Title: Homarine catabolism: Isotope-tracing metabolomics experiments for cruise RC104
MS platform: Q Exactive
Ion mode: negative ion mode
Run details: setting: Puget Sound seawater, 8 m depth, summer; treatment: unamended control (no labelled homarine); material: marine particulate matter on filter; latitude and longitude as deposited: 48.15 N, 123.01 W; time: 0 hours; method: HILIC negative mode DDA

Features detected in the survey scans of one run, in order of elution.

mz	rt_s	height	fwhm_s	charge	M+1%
212.361	1230	1.2e4	26	-	-
274.909	1231	2.5e4	17	-	-
264.412	1231	2.1e4	15	-	-
267.902	1231	1.4e4	23	-	-
158.035	1231	1.4e4	38	-	-
166.951	1232	1.3e4	23	-	-
249.966	1232	1.2e4	32	-	-
212.876	1234	1.6e4	11	-	-
322.918	1234	1.4e4	32	-	-
253.902	1235	2.1e4	40	-	-
251.920	1235	1.7e4	13	-	-
314.881	1235	1.6e4	122	-	-
152.034	1235	1.6e4	41	-	-
304.886	1235	1.4e4	41	-	-
200.953	1235	1.3e4	27	-	-
232.964	1235	1.3e4	19	-	-
61.115	1237	7.6e4	8	-	-
141.000	1237	6.4e4	34	-	-
143.035	1237	1.8e4	50	-	-
125.071	1237	1.5e4	65	-	-
160.953	1237	1.4e4	60	-	-
157.011	1238	1.7e4	7	-	-
255.923	1238	1.4e4	15	-	-
262.912	1238	1.3e4	8	-	-
199.956	1238	1.3e4	13	-	-
121.028	1239	2.9e4	7	-	-
136.939	1239	1.6e4	46	-	-
237.124	1239	1.3e4	9	-	-
93.000	1239	1.2e4	7	-	-
61.036	1241	3.6e4	23	-	-
235.121	1241	1.2e4	17	-	-
212.123	1242	1.6e4	97	-	-
172.051	1243	1.7e4	15	-	-
265.910	1243	1.5e4	27	-	-
61.036	1244	3.3e4	43	-	-
212.025	1244	1.6e4	95	-	-
192.976	1244	1.2e4	17	-	-
212.131	1245	3.6e4	49	-	-
157.010	1245	1.8e4	9	-	-
228.933	1245	1.7e4	14	-	-
258.911	1245	1.2e4	14	-	-
211.279	1247	4.0e4	7	-	-
250.922	1247	2.0e4	18	-	-
119.035	1247	1.2e4	10	-	-
114.055	1247	1.2e4	10	-	-
165.018	1247	1.2e4	45	-	-
121.028	1248	3.1e4	7	-	-
107.037	1250	2.3e4	17	-	-
131.043	1250	1.4e4	8	-	-
273.925	1250	1.3e4	30	-	-
257.921	1250	1.3e4	9	-	-
84.019	1251	4.9e4	26	-	-
156.938	1251	1.9e4	59	-	-
84.044	1251	1.6e4	12	-	-
109.003	1251	1.3e4	22	-	-
266.920	1251	1.2e4	9	-	-
212.017	1252	3.4e4	22	-	-
215.082	1252	2.0e4	44	-	-
122.966	1253	1.9e4	17	-	-
203.928	1253	1.7e4	16	-	-
274.944	1255	1.4e4	37	-	-
242.922	1256	1.7e4	29	-	-
262.912	1256	1.5e4	30	-	-
112.050	1256	1.2e4	29	-	-
176.057	1257	2.2e4	30	-	-
172.051	1257	1.4e4	26	-	-
199.938	1257	1.4e4	19	-	-
338.896	1257	1.1e4	14	-	-
271.900	1259	2.4e4	60	-	-
340.916	1259	1.7e4	17	-	-
298.903	1259	1.6e4	17	-	-
326.875	1259	1.5e4	12	-	-
194.969	1259	1.2e4	8	-	-
275.908	1259	1.2e4	22	-	-
214.933	1260	3.2e4	18	-	-
118.003	1260	1.7e4	21	-	-
108.044	1260	1.2e4	26	-	-
184.007	1261	1.4e4	23	-	-
215.993	1263	1.9e4	84	-	-
157.011	1263	1.8e4	19	-	-
136.978	1263	1.6e4	49	-	-
124.058	1263	1.6e4	28	-	-
61.004	1263	1.5e4	8	-	-
126.018	1263	1.5e4	35	-	-
251.921	1263	1.4e4	13	-	-
168.960	1263	1.4e4	107	-	-
93.000	1263	1.2e4	11	-	-
211.279	1264	4.1e4	25	-	-
316.901	1264	1.6e4	89	-	-
221.943	1264	1.5e4	10	-	-
121.028	1265	3.6e4	18	-	-
211.066	1265	1.5e4	9	-	-
163.050	1265	1.4e4	13	-	-
200.953	1265	1.3e4	18	-	-
211.062	1265	1.3e4	13	-	-
106.048	1265	1.2e4	28	-	-
61.010	1265	1.2e4	18	-	-
158.955	1267	1.4e4	39	-	-
101.034	1268	4.0e4	126	-	-
228.933	1268	1.5e4	8	-	-
